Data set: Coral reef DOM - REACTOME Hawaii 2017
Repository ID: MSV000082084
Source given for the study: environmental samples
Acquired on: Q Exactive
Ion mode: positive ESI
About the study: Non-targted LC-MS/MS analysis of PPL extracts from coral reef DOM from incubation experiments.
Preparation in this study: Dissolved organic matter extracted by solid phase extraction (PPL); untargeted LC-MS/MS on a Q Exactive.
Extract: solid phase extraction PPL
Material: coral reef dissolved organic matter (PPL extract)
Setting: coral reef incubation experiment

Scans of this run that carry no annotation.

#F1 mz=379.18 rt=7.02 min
{"mz_values": [361.2038, 361.1645, 347.1507, 343.1537, 333.1703, 319.1546, 315.1585, 301.1431, 297.1477, 287.1644, 283.1326, 273.1486, 269.1533, 259.1334, 255.1381, 241.1223, 227.1439, 213.1284, 209.1325, 203.1072, 201.1277, 195.1167, 191.1069, 187.1119, 185.1323, 177.0914, 173.0964, 171.1172, 161.0958, 159.1169, 157.1012, 119.0856, 109.0650, 107.0854, 95.0855, 93.0700], "intensity_values": [40, 100, 38, 68, 67, 39, 79, 59, 46, 44, 36, 52, 47, 36, 51, 46, 61, 58, 37, 33, 34, 34, 33, 43, 35, 36, 32, 51, 39, 43, 33, 43, 34, 36, 35, 36]}

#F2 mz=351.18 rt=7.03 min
{"mz_values": [351.1800, 333.1702, 315.1583, 305.1745, 305.1364, 291.1592, 287.1643, 287.1282, 273.1487, 269.1535, 259.1335, 255.1381, 245.1538, 245.1176, 241.1588, 231.1377, 217.1229, 205.1224, 203.1061, 201.1274, 175.1119, 173.0964, 171.1167, 161.0963, 159.1169, 159.0806, 157.1015, 145.1015, 135.0805, 133.1008, 123.0807, 121.1014, 119.0857, 109.0650, 107.0857, 95.0491], "intensity_values": [100, 70, 57, 44, 28, 34, 89, 31, 49, 45, 33, 28, 34, 28, 28, 31, 32, 28, 30, 29, 30, 34, 37, 33, 42, 28, 33, 31, 28, 41, 29, 36, 38, 30, 29, 31]}

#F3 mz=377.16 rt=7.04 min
{"mz_values": [377.1579, 359.1887, 359.1463, 341.1758, 331.1904, 331.1540, 317.1733, 317.1381, 313.1796, 313.1429, 299.1642, 299.1284, 295.1691, 285.1481, 271.1690, 271.1327, 267.1387, 243.1374, 239.1431, 231.1389, 225.1277, 211.1122, 185.0961, 183.1172, 175.1120, 173.0962, 171.1168, 159.1170, 157.1015, 145.1013, 135.0805, 133.1011, 129.0182, 119.0855, 107.0854, 93.0700], "intensity_values": [100, 29, 31, 24, 16, 26, 12, 12, 16, 23, 14, 15, 12, 16, 13, 12, 14, 12, 13, 12, 14, 12, 12, 12, 12, 16, 13, 12, 12, 12, 12, 18, 16, 20, 15, 13]}

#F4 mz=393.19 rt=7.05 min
{"mz_values": [393.1905, 375.1815, 375.1422, 361.1656, 357.1713, 347.1853, 343.1557, 333.1700, 329.1744, 329.1375, 315.1593, 311.1646, 301.1422, 297.1483, 287.1633, 287.1270, 283.1693, 283.1335, 269.1530, 255.1381, 243.1371, 199.1119, 187.1119, 183.1171, 165.0912, 159.1170, 159.0802, 157.1012, 145.1010, 135.0802, 133.1014, 131.0854, 119.0857, 109.0648, 107.0856, 105.0700], "intensity_values": [100, 60, 28, 32, 53, 34, 31, 28, 52, 33, 37, 33, 31, 34, 36, 28, 29, 33, 35, 36, 28, 27, 35, 43, 27, 29, 34, 30, 29, 29, 27, 29, 35, 33, 26, 29]}

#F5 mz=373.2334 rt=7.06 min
{"mz_values": [355.2250, 337.2125, 331.2222, 327.1596, 313.2118, 295.2006, 277.1907, 226.1803, 214.1803, 208.1700, 196.1697, 179.1433, 161.1325, 161.0559, 160.0605, 159.0765, 155.1432, 142.0500, 141.0658, 137.1326, 135.1171, 133.1011, 121.1012, 119.0856, 117.0657, 114.0551, 109.1013, 107.0854, 105.0700, 100.0394, 99.0554, 97.1013, 95.0856, 93.0701, 88.0392, 81.0701], "intensity_values": [39, 25, 6, 6, 33, 23, 6, 23, 79, 26, 76, 33, 44, 11, 8, 31, 18, 44, 35, 43, 11, 10, 7, 11, 13, 6, 6, 6, 7, 100, 30, 6, 33, 6, 8, 24]}

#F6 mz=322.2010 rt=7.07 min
{"mz_values": [322.2013, 305.1720, 305.1376, 304.1903, 304.1604, 287.1644, 286.1804, 276.1945, 266.1744, 248.1634, 238.1443, 222.1491, 220.1336, 208.1334, 192.1381, 179.1071, 178.1218, 168.1018, 164.1067, 157.0862, 145.1010, 139.0758, 138.0915, 133.1012, 133.0859, 131.1066, 129.0180, 124.0758, 123.0806, 121.0648, 115.0754, 107.0858, 101.0598, 99.0441, 87.0442, 83.0492], "intensity_values": [100, 1, 3, 27, 2, 2, 5, 1, 1, 2, 2, 2, 5, 2, 2, 1, 1, 2, 2, 5, 1, 1, 5, 1, 2, 3, 2, 10, 1, 16, 8, 2, 3, 2, 3, 3]}

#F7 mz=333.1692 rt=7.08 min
{"mz_values": [333.1712, 315.1964, 315.1593, 315.1234, 297.1476, 287.1643, 287.1286, 273.1490, 269.1539, 255.1368, 251.1427, 241.1586, 241.1230, 227.1434, 227.1076, 213.1276, 209.1333, 199.1120, 185.1329, 183.1173, 173.1331, 173.0964, 171.1166, 169.1015, 159.1167, 159.0808, 157.1014, 145.1014, 143.0855, 135.0807, 133.1014, 119.0860, 109.0650, 107.0857, 95.0856, 81.0702], "intensity_values": [100, 19, 66, 20, 20, 77, 19, 21, 47, 22, 17, 23, 19, 27, 16, 22, 18, 17, 25, 17, 17, 16, 24, 17, 23, 20, 23, 18, 16, 17, 16, 17, 18, 16, 16, 18]}

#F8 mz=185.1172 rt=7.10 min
{"mz_values": [153.0912, 135.0805, 125.0962, 117.0700, 111.0806, 107.0856, 97.1012, 93.0700, 91.0543, 83.0857, 83.0493, 81.0701, 79.0544], "intensity_values": [3, 9, 52, 3, 4, 34, 100, 11, 3, 41, 4, 15, 23]}

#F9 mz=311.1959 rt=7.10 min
{"mz_values": [311.1933, 294.1697, 293.1830, 293.1387, 247.1690, 247.1324, 233.1178, 215.1071, 210.1493, 193.1223, 187.1119, 183.1172, 177.1273, 177.0908, 173.0962, 166.0989, 165.1275, 165.0919, 161.0967, 159.1164, 151.1117, 141.0912, 135.1172, 133.1013, 123.0804, 121.1014, 119.0860, 109.0650, 105.0701, 101.0711, 101.0600, 95.0855, 95.0492, 93.0701, 83.0493, 81.0701], "intensity_values": [32, 100, 18, 12, 12, 7, 13, 6, 30, 71, 14, 17, 11, 11, 6, 10, 64, 11, 11, 9, 11, 16, 6, 10, 19, 12, 23, 14, 14, 36, 6, 6, 12, 11, 50, 12]}

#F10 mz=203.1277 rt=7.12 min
{"mz_values": [203.1278, 189.1123, 171.1018, 161.0961, 157.1223, 157.1018, 153.0911, 143.1066, 139.0515, 135.0805, 125.0962, 119.0858, 111.0807, 107.0855, 105.0699, 97.1012, 93.0700, 91.0543, 83.0856, 81.0700, 79.0544], "intensity_values": [30, 2, 7, 2, 9, 5, 17, 2, 5, 20, 100, 3, 3, 29, 2, 78, 8, 3, 19, 6, 8]}

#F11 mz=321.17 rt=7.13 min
{"mz_values": [321.1687, 303.1587, 303.1233, 285.1486, 275.1643, 275.1284, 261.1492, 257.1536, 243.1385, 233.1539, 229.1579, 229.1227, 219.1018, 215.1422, 215.1067, 201.1275, 201.0913, 197.1332, 187.1117, 185.1328, 173.1326, 173.0961, 171.1169, 161.0962, 159.1174, 159.0805, 157.1011, 147.0805, 145.1012, 135.0805, 133.1015, 119.0859, 109.0648, 107.0857, 105.0700, 81.0701], "intensity_values": [100, 67, 16, 25, 33, 14, 21, 36, 21, 15, 17, 16, 15, 23, 17, 15, 11, 17, 12, 12, 12, 15, 16, 12, 20, 15, 14, 15, 16, 11, 15, 24, 14, 15, 14, 12]}

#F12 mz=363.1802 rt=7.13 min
{"mz_values": [363.1801, 345.2097, 345.1700, 345.1321, 327.1980, 327.1590, 317.1750, 303.1585, 299.1637, 285.1478, 281.1535, 271.1690, 257.1536, 253.1589, 243.1382, 241.1235, 239.1429, 215.1073, 211.1482, 197.1329, 187.1122, 183.1170, 173.0964, 157.1016, 145.1011, 135.0805, 133.1017, 129.0180, 121.1013, 119.0859, 115.0755, 109.1014, 109.0650, 107.0856, 93.0701, 81.0699], "intensity_values": [100, 26, 75, 16, 19, 40, 39, 19, 45, 26, 16, 32, 22, 18, 20, 16, 19, 18, 17, 21, 16, 19, 16, 16, 22, 17, 17, 29, 17, 17, 79, 18, 19, 21, 18, 24]}

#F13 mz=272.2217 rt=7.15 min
{"mz_values": [272.2218, 160.0970, 100.0757], "intensity_values": [57, 100, 78]}

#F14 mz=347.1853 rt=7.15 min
{"mz_values": [347.1857, 329.1744, 329.1383, 311.1632, 301.1789, 301.1428, 287.1633, 287.1267, 287.0845, 283.1685, 283.1331, 269.1516, 269.1168, 255.1744, 255.1369, 241.1581, 241.1217, 227.1426, 227.1065, 213.1274, 209.1327, 203.1064, 199.1113, 197.1321, 185.1324, 183.1168, 173.0962, 171.1167, 159.1169, 145.1009, 135.0802, 133.1011, 121.1009, 119.0857, 95.0854, 83.0493], "intensity_values": [100, 79, 29, 26, 44, 22, 55, 15, 33, 44, 23, 22, 15, 15, 15, 19, 17, 19, 18, 19, 17, 19, 20, 15, 16, 15, 15, 15, 16, 16, 19, 19, 14, 16, 16, 19]}

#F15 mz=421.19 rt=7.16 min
{"mz_values": [421.1854, 403.2157, 403.1728, 389.1615, 385.1633, 375.1795, 361.1620, 357.1702, 343.1906, 311.1635, 301.1415, 297.1465, 255.1375, 245.1177, 243.1378, 237.1280, 213.0925, 203.1072, 201.1270, 187.1121, 183.1169, 177.0906, 173.0965, 171.1167, 161.0965, 157.1014, 147.1171, 145.1019, 133.1015, 119.0859, 109.0651, 107.0854, 105.0700, 99.0443, 93.0699, 89.0599], "intensity_values": [100, 20, 24, 12, 30, 20, 11, 24, 19, 11, 12, 19, 20, 20, 20, 18, 12, 21, 12, 19, 10, 11, 20, 11, 19, 21, 10, 12, 22, 24, 23, 25, 19, 24, 10, 21]}

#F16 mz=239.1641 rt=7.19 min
{"mz_values": [239.1638, 221.1538, 203.1432, 195.0806, 194.1176, 193.1588, 193.1223, 179.1064, 177.1272, 175.1478, 163.0755, 161.1326, 161.0965, 155.1065, 151.0755, 149.0598, 147.1172, 137.0963, 133.1013, 127.1118, 125.0599, 123.0805, 121.1015, 119.0856, 113.0597, 109.1012, 107.0859, 105.0699, 105.0335, 99.0804, 97.0650, 95.0856, 93.0698, 91.0541, 81.0700, 79.0544], "intensity_values": [63, 86, 10, 9, 55, 100, 10, 11, 17, 18, 90, 15, 12, 26, 11, 15, 9, 27, 18, 13, 18, 35, 9, 24, 23, 18, 11, 15, 87, 16, 32, 31, 16, 10, 10, 16]}

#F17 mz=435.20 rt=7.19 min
{"mz_values": [417.1914, 417.1451, 403.1772, 399.1801, 389.1969, 385.1650, 381.1691, 371.1866, 353.1756, 339.1583, 325.1803, 325.1429, 311.1616, 293.1532, 255.1383, 227.1065, 183.1166, 173.0960, 171.1172, 159.1171, 151.0761, 149.0965, 147.0811, 145.1012, 135.0806, 133.1014, 131.0858, 123.0808, 119.0857, 109.0644, 107.0858, 105.0702, 99.0442, 95.0856, 83.0494, 81.0700], "intensity_values": [100, 27, 32, 70, 66, 35, 28, 95, 38, 28, 30, 33, 69, 32, 31, 32, 32, 29, 70, 29, 26, 33, 37, 35, 35, 69, 30, 63, 81, 34, 74, 32, 38, 26, 26, 38]}

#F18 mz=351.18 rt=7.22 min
{"mz_values": [351.1794, 333.1695, 333.1311, 315.1582, 305.1743, 287.1634, 273.1480, 269.1531, 259.1692, 259.1325, 255.1377, 245.1534, 241.1218, 231.1381, 195.1015, 187.1113, 185.1322, 171.1168, 163.0752, 161.0959, 159.1169, 157.1013, 149.0235, 147.0804, 145.1012, 135.0808, 133.1010, 131.0854, 121.0653, 119.0852, 117.0698, 107.0854, 101.0598, 95.0855, 93.0698, 81.0700], "intensity_values": [47, 44, 14, 26, 24, 37, 17, 14, 22, 15, 17, 18, 14, 16, 17, 14, 15, 15, 41, 14, 19, 14, 19, 13, 15, 28, 15, 14, 23, 16, 14, 15, 100, 15, 14, 14]}

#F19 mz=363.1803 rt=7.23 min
{"mz_values": [363.1795, 345.1691, 331.1602, 327.1588, 317.1746, 303.1595, 299.1636, 285.1475, 281.1539, 271.1689, 257.1521, 253.1589, 243.1376, 239.1431, 229.1223, 217.1223, 215.1071, 211.1118, 185.1329, 185.0958, 183.1169, 175.1119, 173.0962, 171.1170, 159.1167, 157.1018, 149.0238, 147.0804, 145.1014, 135.0802, 133.1011, 121.1013, 121.0648, 119.0857, 107.0853, 105.0703], "intensity_values": [100, 56, 16, 33, 38, 15, 39, 18, 16, 27, 20, 12, 12, 18, 12, 15, 12, 12, 14, 12, 12, 14, 16, 19, 15, 14, 11, 12, 12, 11, 16, 12, 12, 14, 12, 14]}

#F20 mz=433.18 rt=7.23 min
{"mz_values": [433.1853, 415.2195, 415.1761, 401.1601, 369.2100, 369.1692, 355.1540, 341.1761, 327.1585, 281.1527, 253.1589, 241.1230, 217.1228, 197.0966, 189.0906, 187.0763, 185.1323, 177.0921, 175.0760, 171.1172, 169.1010, 161.0959, 159.1170, 157.1015, 145.1012, 143.0862, 135.0807, 133.1016, 119.0857, 109.1011, 109.0649, 107.0857, 105.0697, 95.0856, 95.0492, 93.0703], "intensity_values": [100, 6, 19, 8, 6, 14, 8, 6, 15, 7, 6, 6, 6, 7, 6, 6, 8, 7, 8, 6, 7, 6, 6, 8, 14, 6, 15, 9, 16, 14, 15, 7, 7, 6, 7, 7]}

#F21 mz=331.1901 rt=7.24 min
{"mz_values": [331.1915, 313.1787, 313.1436, 295.1689, 295.1324, 285.1848, 285.1483, 271.1684, 271.1333, 267.1740, 267.1385, 257.1538, 239.1798, 239.1433, 225.1276, 211.1481, 211.1122, 199.1488, 197.1328, 185.0966, 183.1167, 171.1173, 159.1172, 157.1014, 151.0757, 145.1011, 135.0807, 133.1015, 123.0802, 121.1013, 119.0855, 109.1012, 109.0650, 107.0855, 95.0856, 93.0700], "intensity_values": [50, 100, 13, 11, 6, 27, 12, 7, 8, 14, 6, 7, 9, 9, 8, 8, 7, 11, 10, 7, 8, 10, 7, 16, 6, 7, 7, 6, 6, 6, 9, 6, 6, 11, 7, 9]}

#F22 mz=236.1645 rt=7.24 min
{"mz_values": [236.1650, 218.1906, 208.1696, 190.1590, 190.1309, 178.0942, 149.1327, 148.1119, 146.1062, 134.0958, 121.1012, 107.0858, 83.0492], "intensity_values": [100, 9, 40, 6, 1, 3, 1, 5, 1, 6, 1, 1, 1]}

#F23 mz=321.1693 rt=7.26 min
{"mz_values": [321.1684, 303.1943, 303.1580, 289.1430, 285.1484, 275.1638, 261.1473, 257.1538, 243.1381, 225.1279, 215.1429, 215.1068, 211.1475, 201.1271, 187.1482, 187.1111, 177.0914, 175.1117, 173.1328, 173.0962, 171.1171, 159.1169, 157.1015, 149.0958, 147.1171, 147.0806, 145.1012, 133.1011, 121.1014, 121.0284, 119.0854, 109.0648, 107.0854, 105.0698, 95.0855, 93.0699], "intensity_values": [100, 14, 63, 13, 26, 41, 19, 37, 16, 12, 15, 12, 13, 15, 12, 12, 13, 12, 17, 14, 12, 15, 16, 12, 12, 12, 18, 13, 12, 16, 13, 17, 14, 16, 14, 12]}

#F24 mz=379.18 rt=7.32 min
{"mz_values": [379.1746, 361.1646, 347.1479, 343.1531, 333.1702, 319.1514, 315.1578, 301.1424, 297.1481, 283.1314, 273.1484, 269.1531, 255.1380, 241.1227, 237.1275, 227.1434, 213.1268, 199.1121, 195.1173, 187.1121, 185.1328, 175.1119, 173.0963, 171.1165, 161.0961, 159.1169, 159.0809, 157.1009, 131.0858, 129.0181, 121.1012, 109.1009, 107.0854, 95.0857, 95.0490, 81.0701], "intensity_values": [100, 55, 25, 34, 40, 28, 47, 28, 25, 21, 19, 31, 32, 19, 25, 24, 25, 20, 20, 20, 25, 20, 23, 25, 22, 23, 19, 21, 21, 27, 29, 22, 21, 34, 19, 34]}

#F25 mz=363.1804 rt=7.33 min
{"mz_values": [363.1797, 345.1688, 331.1538, 327.1586, 317.1742, 309.1484, 303.1577, 299.1630, 285.1477, 281.1537, 271.1665, 271.1330, 257.1530, 253.1588, 243.1374, 239.1431, 229.1219, 225.1278, 217.1226, 215.1066, 197.1323, 187.1120, 183.1172, 175.1113, 173.0958, 171.1169, 163.0750, 157.1012, 145.1012, 133.1011, 121.1011, 119.0853, 109.1009, 107.0854, 93.0699, 81.0701], "intensity_values": [100, 69, 17, 30, 31, 13, 20, 43, 37, 17, 23, 18, 25, 14, 19, 25, 14, 17, 14, 16, 19, 14, 15, 19, 14, 18, 14, 16, 16, 14, 16, 19, 13, 20, 14, 14]}

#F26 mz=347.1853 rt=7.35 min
{"mz_values": [347.1855, 329.1749, 329.1382, 315.0862, 311.1634, 301.1794, 301.1423, 287.1634, 287.1287, 283.1687, 283.1342, 269.1535, 255.1374, 241.1586, 241.1223, 237.1641, 227.1430, 227.1065, 225.1275, 209.1320, 197.1329, 185.1321, 183.0293, 173.0965, 171.1174, 165.0190, 159.1170, 151.0752, 145.1010, 137.0599, 135.0804, 133.1012, 131.0857, 121.1012, 119.0858, 105.0700], "intensity_values": [100, 56, 25, 33, 26, 33, 20, 14, 13, 34, 15, 25, 12, 15, 17, 14, 17, 21, 14, 20, 13, 14, 29, 13, 16, 23, 12, 16, 18, 21, 14, 18, 15, 12, 14, 12]}

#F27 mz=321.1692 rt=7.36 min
{"mz_values": [321.1686, 303.1590, 285.1488, 275.1643, 261.1492, 257.1535, 247.1332, 243.1377, 229.1592, 229.1226, 225.1275, 217.1222, 215.1435, 215.1070, 201.1272, 191.1067, 187.1125, 175.1119, 173.1329, 173.0959, 171.1160, 161.0966, 159.1172, 157.1013, 149.0960, 147.1170, 145.1012, 137.0958, 133.1012, 131.0855, 119.0858, 109.1012, 109.0650, 107.0855, 105.0701, 95.0856], "intensity_values": [100, 77, 36, 42, 31, 36, 17, 38, 18, 15, 15, 14, 19, 20, 21, 14, 15, 23, 20, 26, 26, 16, 20, 18, 16, 15, 16, 16, 26, 16, 23, 22, 21, 16, 21, 21]}

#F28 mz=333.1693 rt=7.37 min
{"mz_values": [333.1703, 315.1954, 315.1588, 315.1209, 297.1845, 297.1481, 287.1999, 287.1638, 273.1490, 269.1899, 269.1534, 255.1384, 243.1383, 241.1591, 241.1224, 227.1437, 213.1280, 209.1333, 199.1118, 187.1118, 185.1326, 175.1120, 173.0962, 171.1172, 161.0966, 159.1169, 157.1016, 149.0965, 145.1016, 143.0860, 133.1012, 131.0861, 119.0856, 105.0699, 93.0700, 83.0494], "intensity_values": [100, 37, 85, 24, 30, 32, 32, 89, 38, 23, 49, 24, 24, 34, 23, 41, 25, 26, 32, 30, 28, 21, 26, 30, 25, 37, 30, 21, 33, 22, 29, 21, 31, 25, 26, 22]}

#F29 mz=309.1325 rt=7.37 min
{"mz_values": [309.1306, 291.1579, 291.1221, 277.1431, 277.1061, 273.1474, 273.1126, 263.1272, 259.0964, 249.1478, 249.1118, 245.1542, 231.1364, 231.1019, 227.0700, 217.1222, 217.0859, 203.1067, 199.0757, 197.0807, 195.1013, 193.0861, 189.1274, 189.0908, 175.1112, 171.1167, 161.0959, 159.1167, 147.0806, 123.0802, 121.0647, 119.0855, 117.0913, 107.0853, 93.0699, 83.0491], "intensity_values": [61, 32, 65, 49, 24, 22, 31, 52, 42, 29, 32, 39, 38, 100, 22, 24, 51, 37, 35, 46, 38, 55, 21, 27, 28, 32, 33, 21, 21, 21, 31, 33, 33, 31, 20, 20]}

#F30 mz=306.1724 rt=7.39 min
{"mz_values": [306.1727, 289.1451, 194.0482, 177.0218, 176.0377, 148.0427, 134.0271, 131.0162, 129.0183, 102.0550, 102.0372, 88.0216], "intensity_values": [64, 2, 100, 11, 17, 76, 39, 2, 3, 3, 4, 7]}
